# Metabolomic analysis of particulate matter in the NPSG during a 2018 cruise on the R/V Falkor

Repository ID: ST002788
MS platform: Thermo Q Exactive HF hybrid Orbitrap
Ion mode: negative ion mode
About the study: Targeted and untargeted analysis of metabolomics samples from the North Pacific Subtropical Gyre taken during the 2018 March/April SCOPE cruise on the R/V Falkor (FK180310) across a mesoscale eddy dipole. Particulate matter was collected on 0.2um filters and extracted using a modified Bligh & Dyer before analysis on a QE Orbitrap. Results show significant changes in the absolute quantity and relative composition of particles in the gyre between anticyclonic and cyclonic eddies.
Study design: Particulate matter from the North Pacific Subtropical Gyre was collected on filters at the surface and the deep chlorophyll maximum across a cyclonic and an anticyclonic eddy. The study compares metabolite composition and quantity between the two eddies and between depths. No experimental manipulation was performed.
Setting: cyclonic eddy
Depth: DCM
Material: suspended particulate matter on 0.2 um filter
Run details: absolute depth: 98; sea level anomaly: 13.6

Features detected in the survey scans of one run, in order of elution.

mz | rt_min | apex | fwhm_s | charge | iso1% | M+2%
226.054 | 0.07 | 3.7e5 | 4 | - | - | -
141.001 | 0.07 | 3.4e5 | 4 | - | - | -
75.008 | 0.08 | 6.4e5 | 6 | - | - | -
100.039 | 0.08 | 5.1e5 | 5 | - | - | -
169.051 | 0.08 | 4.1e5 | 6 | - | - | -
154.061 | 0.08 | 3.5e5 | 5 | - | - | -
96.969 | 0.08 | 3.4e5 | 10 | - | - | -
72.008 | 0.08 | 3.3e5 | 6 | - | - | -
96.911 | 0.08 | 3.1e5 | 7 | - | - | -
165.041 | 0.08 | 3.0e5 | 5 | - | - | -
94.913 | 0.08 | 3.0e5 | 7 | - | - | -
60.981 | 0.08 | 2.8e5 | 7 | - | - | -
128.034 | 0.08 | 2.6e5 | 6 | - | - | -
119.035 | 0.08 | 2.2e5 | 4 | - | - | -
115.003 | 0.08 | 1.6e5 | 6 | - | - | -
73.016 | 0.12 | 1.8e5 | 5 | - | - | -
80.964 | 0.14 | 3.8e5 | 60 | - | - | -
88.039 | 0.14 | 3.5e5 | 7 | - | - | -
178.903 | 0.14 | 3.0e5 | 5 | - | - | -
80.011 | 0.15 | 5.0e5 | 4 | - | - | -
78.918 | 0.15 | 2.8e5 | 11 | - | - | -
440.861 | 0.15 | 2.6e5 | 5 | - | - | -
144.975 | 0.15 | 2.5e5 | 4 | - | - | -
192.911 | 0.15 | 1.7e5 | 16 | - | - | -
506.833 | 0.15 | 1.5e5 | 5 | - | - | -
229.145 | 0.15 | 1.5e5 | 6 | - | - | -
195.905 | 0.19 | 3.9e5 | 10 | - | - | -
272.884 | 0.19 | 1.7e5 | 12 | - | - | -
89.060 | 0.19 | 1.5e5 | 7 | - | - | -
189.113 | 0.19 | 1.4e5 | 8 | - | - | -
165.019 | 0.19 | 1.4e5 | 24 | - | - | -
319.140 | 0.19 | 1.3e5 | 7 | - | - | -
151.039 | 0.19 | 1.2e5 | 10 | - | - | -
285.135 | 0.19 | 8.2e4 | 4 | - | - | -
61.027 | 0.20 | 2.7e5 | 14 | - | - | -
329.161 | 0.20 | 1.1e5 | 5 | - | - | -
85.998 | 0.22 | 5.7e5 | 19 | - | - | -
60.870 | 0.22 | 5.7e5 | 8 | - | - | -
152.046 | 0.22 | 1.4e5 | 7 | - | - | -
166.050 | 0.22 | 1.1e5 | 10 | - | - | -
169.086 | 0.22 | 1.1e5 | 18 | - | - | -
123.044 | 0.22 | 1.0e5 | 19 | - | - | -
227.201 | 0.22 | 9.6e4 | 7 | - | - | -
171.067 | 0.23 | 6.4e5 | 6 | - | - | -
150.066 | 0.23 | 5.9e5 | 6 | - | - | -
122.035 | 0.23 | 5.7e5 | 4 | - | - | -
186.078 | 0.23 | 4.8e5 | 6 | - | - | -
175.062 | 0.23 | 4.7e5 | 6 | - | - | -
163.062 | 0.23 | 4.5e5 | 6 | - | - | -
189.077 | 0.23 | 4.5e5 | 4 | - | - | -
162.067 | 0.23 | 4.1e5 | 6 | - | - | -
173.082 | 0.23 | 4.0e5 | 6 | - | - | -
90.009 | 0.23 | 4.0e5 | 10 | - | - | -
213.089 | 0.23 | 3.9e5 | 5 | - | - | -
124.051 | 0.23 | 3.9e5 | 6 | - | - | -
210.078 | 0.23 | 3.1e5 | 7 | - | - | -
172.062 | 0.23 | 3.0e5 | 7 | - | - | -
108.019 | 0.23 | 2.7e5 | 6 | - | - | -
60.957 | 0.23 | 2.5e5 | 16 | - | - | -
183.067 | 0.23 | 2.5e5 | 8 | - | - | -
134.071 | 0.23 | 2.5e5 | 7 | - | - | -
135.055 | 0.23 | 2.3e5 | 5 | - | - | -
191.093 | 0.23 | 2.1e5 | 21 | - | - | -
190.073 | 0.23 | 2.1e5 | 8 | - | - | -
116.024 | 0.23 | 2.1e5 | 9 | - | - | -
133.040 | 0.23 | 2.0e5 | 7 | - | - | -
149.046 | 0.23 | 2.0e5 | 6 | - | - | -
135.067 | 0.23 | 1.9e5 | 12 | - | - | -
160.051 | 0.23 | 1.7e5 | 10 | - | - | -
196.903 | 0.23 | 1.1e5 | 11 | - | - | -
257.140 | 0.23 | 1.0e5 | 9 | - | - | -
349.187 | 0.23 | 9.7e4 | 11 | - | - | -
214.080 | 0.23 | 8.6e4 | 10 | - | - | -
147.067 | 0.25 | 4.9e5 | 6 | - | - | -
144.056 | 0.25 | 3.8e5 | 5 | - | - | -
146.072 | 0.25 | 3.7e5 | 6 | - | - | -
198.078 | 0.25 | 3.0e5 | 6 | - | - | -
161.046 | 0.25 | 2.0e5 | 6 | - | - | -
174.078 | 0.25 | 2.0e5 | 9 | - | - | -
205.108 | 0.25 | 1.1e5 | 8 | - | - | -
227.400 | 0.26 | 2.2e5 | 12 | - | - | -
143.035 | 0.26 | 9.3e4 | 5 | - | - | -
301.130 | 0.29 | 1.4e5 | 20 | - | - | -
157.015 | 0.29 | 1.3e5 | 11 | - | - | -
391.198 | 0.32 | 2.4e5 | 12 | - | - | -
290.133 | 0.32 | 1.4e5 | 21 | - | - | -
246.930 | 0.32 | 1.1e5 | 28 | - | - | -
103.039 | 0.34 | 1.6e5 | 18 | - | - | -
405.214 | 0.34 | 1.2e5 | 6 | - | - | -
110.035 | 0.36 | 4.6e5 | 5 | - | - | -
61.036 | 0.36 | 2.7e5 | 13 | - | - | -
227.129 | 0.36 | 2.4e5 | 41 | - | - | -
117.091 | 0.36 | 8.3e4 | 4 | - | - | -
261.098 | 0.37 | 1.4e5 | 16 | - | - | -
123.901 | 0.37 | 1.2e5 | 12 | - | - | -
311.169 | 0.37 | 9.5e4 | 4 | - | - | -
231.124 | 0.39 | 1.1e5 | 12 | - | - | -
227.202 | 0.39 | 1.1e5 | 6 | - | - | -
225.113 | 0.40 | 1.0e5 | 13 | - | - | -
61.017 | 0.42 | 3.2e5 | 9 | - | - | -
349.187 | 0.42 | 1.3e5 | 5 | - | - | -
96.959 | 0.42 | 9.8e4 | 6 | - | - | -
199.134 | 0.43 | 1.4e5 | 9 | - | - | -
60.978 | 0.43 | 1.3e5 | 9 | - | - | -
60.869 | 0.45 | 5.4e5 | 5 | - | - | -
215.165 | 0.45 | 1.3e5 | 43 | - | - | -
101.034 | 0.45 | 1.1e5 | 7 | - | - | -
148.051 | 0.46 | 5.6e5 | 5 | - | - | -
92.024 | 0.46 | 5.6e5 | 5 | - | - | -
111.055 | 0.46 | 5.5e5 | 5 | - | - | -
171.067 | 0.46 | 5.4e5 | 4 | - | - | -
65.013 | 0.46 | 5.2e5 | 6 | - | - | -
123.055 | 0.46 | 5.0e5 | 4 | - | - | -
133.051 | 0.46 | 4.6e5 | 4 | - | - | -
110.035 | 0.46 | 4.4e5 | 8 | - | - | -
134.035 | 0.46 | 4.1e5 | 6 | - | - | -
122.035 | 0.46 | 3.9e5 | 4 | - | - | -
61.027 | 0.46 | 2.8e5 | 30 | - | - | -
336.328 | 0.46 | 1.7e5 | 40 | - | - | -
373.187 | 0.46 | 1.7e5 | 114 | - | - | -
285.135 | 0.46 | 1.4e5 | 18 | - | - | -
301.166 | 0.46 | 1.2e5 | 6 | - | - | -
357.192 | 0.46 | 9.7e4 | 4 | - | - | -
61.005 | 0.48 | 1.5e5 | 9 | - | - | -
146.072 | 0.48 | 1.4e5 | 16 | - | - | -
150.055 | 0.48 | 1.3e5 | 7 | - | - | -
403.197 | 0.48 | 8.8e4 | 8 | - | - | -
60.974 | 0.51 | 1.5e5 | 31 | - | - | -
405.213 | 0.51 | 1.2e5 | 5 | - | - | -
114.935 | 0.53 | 4.3e5 | 44 | - | - | -
227.202 | 0.53 | 1.1e5 | 14 | - | - | -
185.118 | 0.53 | 1.0e5 | 21 | - | - | -
169.086 | 0.53 | 9.9e4 | 4 | - | - | -
151.039 | 0.53 | 8.2e4 | 9 | - | - | -
227.389 | 0.56 | 2.0e5 | 9 | - | - | -
331.177 | 0.56 | 1.9e5 | 124 | - | - | -
299.151 | 0.56 | 1.5e5 | 27 | - | - | -
60.016 | 0.56 | 1.3e5 | 9 | - | - | -
319.140 | 0.56 | 1.2e5 | 12 | - | - | -
61.009 | 0.57 | 1.7e5 | 58 | - | - | -
60.870 | 0.59 | 6.2e5 | 12 | - | - | -
124.998 | 0.59 | 1.4e5 | 24 | - | - | -
60.979 | 0.60 | 1.7e5 | 18 | - | - | -
84.008 | 0.60 | 1.6e5 | 63 | - | - | -
260.122 | 0.60 | 1.4e5 | 16 | - | - | -
293.161 | 0.60 | 1.3e5 | 47 | - | - | -
127.075 | 0.62 | 1.0e5 | 12 | - | - | -
123.901 | 0.63 | 1.4e5 | 8 | - | - | -
200.173 | 0.63 | 1.4e5 | 103 | - | - | -
125.035 | 0.63 | 1.0e5 | 6 | - | - | -
166.050 | 0.65 | 1.2e5 | 13 | - | - | -
283.119 | 0.65 | 1.0e5 | 16 | - | - | -
117.055 | 0.65 | 9.9e4 | 21 | - | - | -
239.140 | 0.65 | 9.9e4 | 6 | - | - | -
257.140 | 0.66 | 1.9e5 | 30 | - | - | -
83.049 | 0.66 | 1.7e5 | 48 | - | - | -
183.066 | 0.66 | 8.0e4 | 10 | - | - | -
82.029 | 0.68 | 4.9e5 | 4 | - | - | -
99.019 | 0.68 | 1.4e5 | 6 | - | - | -
78.918 | 0.68 | 1.4e5 | 18 | - | - | -
157.086 | 0.71 | 1.3e5 | 40 | - | - | -
290.133 | 0.73 | 1.6e5 | 14 | - | - | -
125.060 | 0.73 | 1.1e5 | 13 | - | - | -
66.009 | 0.76 | 2.2e5 | 13 | - | - | -
389.183 | 0.76 | 1.4e5 | 17 | - | - | -
198.078 | 0.76 | 1.4e5 | 13 | - | - | -
137.035 | 0.76 | 1.4e5 | 15 | - | - | -
203.056 | 0.76 | 9.0e4 | 14 | - | - | -
171.067 | 0.77 | 3.5e5 | 11 | - | - | -
305.125 | 0.77 | 2.1e5 | 35 | - | - | -
299.114 | 0.77 | 9.9e4 | 33 | - | - | -
111.044 | 0.79 | 1.6e5 | 47 | - | - | -
111.019 | 0.79 | 1.2e5 | 11 | - | - | -
123.044 | 0.79 | 1.1e5 | 5 | - | - | -
60.957 | 0.80 | 3.2e5 | 52 | - | - | -
186.078 | 0.80 | 2.8e5 | 9 | - | - | -
227.384 | 0.80 | 2.1e5 | 14 | - | - | -
110.035 | 0.80 | 2.0e5 | 10 | - | - | -
138.066 | 0.80 | 1.8e5 | 7 | - | - | -
345.156 | 0.80 | 1.8e5 | 34 | - | - | -
363.167 | 0.80 | 1.5e5 | 49 | - | - | -
249.098 | 0.80 | 1.4e5 | 12 | - | - | -
157.015 | 0.80 | 1.1e5 | 7 | - | - | -
365.182 | 0.82 | 1.1e5 | 9 | - | - | -
61.018 | 0.83 | 3.1e5 | 7 | - | - | -
74.024 | 0.83 | 1.5e5 | 15 | - | - | -
140.965 | 0.85 | 1.4e5 | 18 | - | - | -
214.080 | 0.85 | 9.7e4 | 21 | - | - | -
91.021 | 0.86 | 2.5e5 | 66 | - | - | -
231.124 | 0.86 | 1.4e5 | 21 | - | - | -
261.098 | 0.86 | 1.2e5 | 7 | - | - | -
433.245 | 0.86 | 1.2e5 | 10 | - | - | -
229.072 | 0.86 | 9.7e4 | 8 | - | - | -
114.935 | 0.88 | 4.2e5 | 6 | - | - | -
219.175 | 0.88 | 4.2e5 | 475 | - | - | -
60.974 | 0.88 | 1.5e5 | 17 | - | - | -
246.930 | 0.88 | 1.0e5 | 14 | - | - | -
305.161 | 0.88 | 1.0e5 | 11 | - | - | -
290.133 | 0.88 | 8.6e4 | 6 | - | - | -
61.010 | 0.89 | 1.6e5 | 27 | - | - | -
199.134 | 0.89 | 9.0e4 | 8 | - | - | -
375.203 | 0.91 | 2.4e5 | 52 | - | - | -
277.166 | 0.91 | 1.7e5 | 91 | - | - | -
285.135 | 0.91 | 1.6e5 | 41 | - | - | -
119.034 | 0.91 | 1.3e5 | 18 | - | - | -
243.160 | 0.93 | 1.2e5 | 8 | - | - | -
166.957 | 0.94 | 1.2e5 | 17 | - | - | -
357.193 | 0.94 | 9.1e4 | 8 | - | - | -
137.060 | 0.94 | 8.4e4 | 7 | - | - | -
149.994 | 0.96 | 3.2e5 | 14 | - | - | -
60.979 | 0.96 | 1.7e5 | 21 | - | - | -
261.135 | 0.96 | 1.3e5 | 17 | - | - | -
117.055 | 0.96 | 1.2e5 | 16 | - | - | -
114.935 | 0.97 | 3.7e5 | 4 | - | - | -
61.027 | 0.97 | 2.5e5 | 22 | - | - | -
243.088 | 0.97 | 2.1e5 | 18 | - | - | -
336.328 | 0.97 | 1.6e5 | 23 | - | - | -
325.185 | 0.97 | 1.1e5 | 8 | - | - | -
371.171 | 0.97 | 9.0e4 | 7 | - | - | -
92.024 | 0.99 | 5.9e5 | 4 | - | - | -
120.056 | 0.99 | 4.9e5 | 8 | - | - | -
81.045 | 0.99 | 4.8e5 | 7 | - | - | -
134.035 | 0.99 | 4.1e5 | 7 | - | - | -
148.051 | 0.99 | 4.0e5 | 5 | - | - | -
107.043 | 0.99 | 3.9e5 | 5 | - | - | -
118.040 | 0.99 | 3.9e5 | 6 | - | - | -
163.062 | 0.99 | 3.4e5 | 6 | - | - | -
124.050 | 0.99 | 3.1e5 | 8 | - | - | -
110.035 | 0.99 | 3.0e5 | 7 | - | - | -
107.024 | 0.99 | 2.9e5 | 16 | - | - | -
147.067 | 0.99 | 2.7e5 | 7 | - | - | -
95.024 | 0.99 | 2.2e5 | 8 | - | - | -
144.056 | 0.99 | 1.4e5 | 7 | - | - | -
101.035 | 0.99 | 1.4e5 | 35 | - | - | -
227.202 | 0.99 | 1.3e5 | 20 | - | - | -
293.125 | 0.99 | 1.3e5 | 7 | - | - | -
128.034 | 1.00 | 1.6e5 | 104 | - | - | -
227.378 | 1.02 | 2.1e5 | 16 | - | - | -
247.082 | 1.02 | 1.4e5 | 35 | - | - | -
321.156 | 1.02 | 1.2e5 | 10 | - | - | -
199.061 | 1.02 | 9.4e4 | 6 | - | - | -
139.076 | 1.02 | 7.6e4 | 16 | - | - | -
60.974 | 1.03 | 1.5e5 | 8 | - | - | -
199.134 | 1.03 | 1.4e5 | 10 | - | - | -
61.998 | 1.05 | 1.7e5 | 9 | - | - | -
169.086 | 1.05 | 1.0e5 | 20 | - | - | -
165.019 | 1.06 | 2.0e5 | 98 | - | - | -
299.150 | 1.08 | 1.8e5 | 38 | - | - | -
137.940 | 1.08 | 1.3e5 | 10 | - | - | -
123.044 | 1.08 | 1.1e5 | 17 | - | - | -
135.970 | 1.10 | 4.9e5 | 174 | - | - | -
247.119 | 1.10 | 1.8e5 | 45 | - | - | -
393.213 | 1.10 | 1.3e5 | 12 | - | - | -
117.091 | 1.10 | 1.1e5 | 17 | - | - | -
225.113 | 1.11 | 1.3e5 | 21 | - | - | -
325.184 | 1.11 | 1.1e5 | 8 | - | - | -
287.150 | 1.11 | 8.6e4 | 6 | - | - | -
299.114 | 1.14 | 1.3e5 | 18 | - | - | -
83.049 | 1.14 | 1.1e5 | 7 | - | - | -
150.066 | 1.16 | 3.2e5 | 6 | - | - | -
215.165 | 1.16 | 1.5e5 | 22 | - | - | -
249.098 | 1.16 | 1.0e5 | 16 | - | - | -
75.008 | 1.17 | 1.9e5 | 96 | - | - | -
120.056 | 1.19 | 4.7e5 | 6 | - | - | -
95.979 | 1.19 | 4.5e5 | 216 | - | - | -
134.035 | 1.19 | 4.4e5 | 4 | - | - | -
118.040 | 1.19 | 4.0e5 | 5 | - | - | -
148.051 | 1.19 | 4.0e5 | 6 | - | - | -
61.027 | 1.19 | 2.9e5 | 10 | - | - | -
162.067 | 1.19 | 1.8e5 | 10 | - | - | -
349.187 | 1.19 | 1.3e5 | 24 | - | - | -
361.187 | 1.19 | 1.2e5 | 19 | - | - | -
206.075 | 1.19 | 8.7e4 | 9 | - | - | -
301.129 | 1.20 | 1.7e5 | 38 | - | - | -
389.183 | 1.20 | 1.6e5 | 73 | - | - | -
301.166 | 1.20 | 1.4e5 | 56 | - | - | -
227.092 | 1.22 | 1.5e5 | 32 | - | - | -
89.023 | 1.22 | 1.1e5 | 32 | - | - | -
185.118 | 1.22 | 1.1e5 | 14 | - | - | -
189.113 | 1.22 | 8.6e4 | 7 | - | - | -
257.140 | 1.27 | 1.9e5 | 77 | - | - | -
150.067 | 1.28 | 4.0e5 | 5 | - | - | -
115.039 | 1.28 | 2.3e5 | 8 | - | - | -
64.000 | 1.28 | 1.2e5 | 13 | - | - | -
334.160 | 1.30 | 8.1e4 | 6 | - | - | -
249.977 | 1.31 | 6.6e5 | 167 | - | - | -
114.935 | 1.31 | 5.1e5 | 26 | - | - | -
319.141 | 1.31 | 1.5e5 | 9 | - | - | -
100.039 | 1.31 | 1.4e5 | 39 | - | - | -
290.133 | 1.31 | 1.1e5 | 25 | - | - | -
83.049 | 1.31 | 1.1e5 | 8 | - | - | -
349.187 | 1.33 | 1.4e5 | 22 | - | - | -
111.019 | 1.33 | 1.0e5 | 6 | - | - | -
315.146 | 1.34 | 2.3e5 | 59 | - | - | -
345.156 | 1.34 | 1.6e5 | 25 | - | - | -
117.018 | 1.34 | 8.7e4 | 8 | - | - | -
61.009 | 1.36 | 1.8e5 | 19 | - | - | -
293.125 | 1.36 | 1.3e5 | 8 | - | - | -
92.024 | 1.37 | 3.0e5 | 10 | - | - | -
229.108 | 1.37 | 2.1e5 | 64 | - | - | -
363.167 | 1.37 | 1.7e5 | 29 | - | - | -
131.035 | 1.39 | 1.9e5 | 9 | - | - | -
329.161 | 1.39 | 1.9e5 | 56 | - | - | -
108.019 | 1.39 | 1.3e5 | 6 | - | - | -
61.036 | 1.42 | 2.4e5 | 51 | - | - | -
317.125 | 1.42 | 9.1e4 | 15 | - | - | -
60.947 | 1.44 | 3.0e5 | 171 | - | - | -
114.019 | 1.44 | 2.4e5 | 6 | - | - | -
125.060 | 1.44 | 1.1e5 | 7 | - | - | -
82.040 | 1.45 | 5.2e5 | 4 | - | - | -
82.029 | 1.45 | 4.5e5 | 4 | - | - | -
65.013 | 1.45 | 4.1e5 | 5 | - | - | -
123.055 | 1.45 | 3.8e5 | 18 | - | - | -
148.051 | 1.45 | 3.7e5 | 16 | - | - | -
65.997 | 1.45 | 3.7e5 | 8 | - | - | -
99.019 | 1.45 | 2.0e5 | 15 | - | - | -
96.056 | 1.45 | 1.7e5 | 6 | - | - | -
117.055 | 1.47 | 1.4e5 | 29 | - | - | -
166.050 | 1.47 | 1.2e5 | 25 | - | - | -
61.017 | 1.48 | 3.1e5 | 9 | - | - | -
227.369 | 1.48 | 2.1e5 | 26 | - | - | -
283.119 | 1.48 | 1.1e5 | 13 | - | - | -
215.165 | 1.48 | 1.1e5 | 6 | - | - | -
246.930 | 1.50 | 1.2e5 | 33 | - | - | -
167.071 | 1.50 | 9.7e4 | 11 | - | - | -
60.979 | 1.51 | 1.9e5 | 14 | - | - | -
311.169 | 1.51 | 1.5e5 | 17 | - | - | -
260.123 | 1.51 | 1.4e5 | 22 | - | - | -
121.065 | 1.51 | 8.8e4 | 8 | - | - | -
271.119 | 1.53 | 2.7e5 | 47 | - | - | -
60.974 | 1.53 | 2.3e5 | 17 | - | - | -
290.133 | 1.56 | 1.1e5 | 14 | - | - | -
68.013 | 1.57 | 6.2e5 | 5 | - | - | -
105.045 | 1.57 | 5.2e5 | 4 | - | - | -
82.029 | 1.57 | 5.1e5 | 4 | - | - | -
134.035 | 1.57 | 5.0e5 | 6 | - | - | -
136.051 | 1.57 | 4.9e5 | 8 | - | - | -
120.056 | 1.57 | 4.8e5 | 8 | - | - | -
111.055 | 1.57 | 4.7e5 | 6 | - | - | -
110.035 | 1.57 | 4.3e5 | 6 | - | - | -
157.051 | 1.57 | 4.0e5 | 7 | - | - | -
81.045 | 1.57 | 3.9e5 | 13 | - | - | -
121.051 | 1.57 | 3.6e5 | 12 | - | - | -
171.067 | 1.57 | 3.5e5 | 15 | - | - | -
133.051 | 1.57 | 3.4e5 | 8 | - | - | -
124.051 | 1.57 | 3.1e5 | 17 | - | - | -
96.976 | 1.57 | 3.1e5 | 288 | - | - | -
64.000 | 1.57 | 1.1e5 | 7 | - | - | -
60.869 | 1.59 | 6.1e5 | 28 | - | - | -
118.040 | 1.59 | 3.0e5 | 7 | - | - | -
336.328 | 1.59 | 1.9e5 | 44 | - | - | -
229.144 | 1.61 | 2.0e5 | 93 | - | - | -
157.086 | 1.61 | 1.3e5 | 17 | - | - | -
205.160 | 1.61 | 1.1e5 | 8 | - | - | -
213.073 | 1.62 | 1.4e5 | 10 | - | - | -
157.015 | 1.62 | 1.3e5 | 11 | - | - | -
114.935 | 1.64 | 5.3e5 | 16 | - | - | -
180.958 | 1.64 | 1.5e5 | 95 | - | - | -
213.113 | 1.65 | 1.2e5 | 8 | - | - | -
166.054 | 1.67 | 6.7e5 | 471 | - | - | -
239.140 | 1.67 | 1.1e5 | 12 | - | - | -
214.080 | 1.67 | 1.0e5 | 22 | - | - | -
351.167 | 1.67 | 8.8e4 | 7 | - | - | -
157.123 | 1.68 | 6.2e5 | 8 | - | - | -
139.076 | 1.68 | 1.2e5 | 14 | - | - | -
89.023 | 1.70 | 1.5e5 | 47 | - | - | -
101.035 | 1.70 | 1.3e5 | 34 | - | - | -
183.066 | 1.70 | 8.6e4 | 8 | - | - | -
273.135 | 1.72 | 5.5e5 | 128 | - | - | -
136.076 | 1.72 | 2.3e5 | 59 | - | - | -
83.049 | 1.72 | 1.7e5 | 28 | - | - | -
165.040 | 1.72 | 1.5e5 | 8 | - | - | -
117.091 | 1.72 | 1.4e5 | 35 | - | - | -
143.107 | 1.73 | 3.1e5 | 32 | - | - | -
61.009 | 1.73 | 1.7e5 | 21 | - | - | -
247.083 | 1.73 | 1.2e5 | 11 | - | - | -
92.024 | 1.75 | 4.4e5 | 4 | - | - | -
68.013 | 1.75 | 3.9e5 | 4 | - | - | -
136.051 | 1.75 | 3.8e5 | 5 | - | - | -
163.062 | 1.75 | 2.5e5 | 6 | - | - | -
95.024 | 1.75 | 2.0e5 | 10 | - | - | -
166.957 | 1.75 | 8.5e4 | 8 | - | - | -
124.998 | 1.76 | 1.2e5 | 6 | - | - | -
123.044 | 1.76 | 1.2e5 | 21 | - | - | -
283.119 | 1.78 | 1.2e5 | 12 | - | - | -
229.072 | 1.78 | 9.8e4 | 9 | - | - | -
293.125 | 1.78 | 7.9e4 | 5 | - | - | -
114.935 | 1.79 | 4.7e5 | 6 | - | - | -
61.027 | 1.79 | 2.9e5 | 17 | - | - | -
311.169 | 1.79 | 1.2e5 | 5 | - | - | -
225.113 | 1.79 | 1.2e5 | 11 | - | - | -
203.056 | 1.79 | 1.1e5 | 21 | - | - | -
325.185 | 1.79 | 9.0e4 | 6 | - | - | -
225.008 | 1.81 | 1.9e5 | 7 | - | - | -
157.086 | 1.81 | 1.3e5 | 12 | - | - | -
255.088 | 1.81 | 9.3e4 | 10 | - | - | -
123.901 | 1.82 | 1.6e5 | 10 | - | - | -
249.098 | 1.82 | 1.4e5 | 24 | - | - | -
166.050 | 1.82 | 1.1e5 | 14 | - | - | -
111.019 | 1.82 | 9.0e4 | 13 | - | - | -
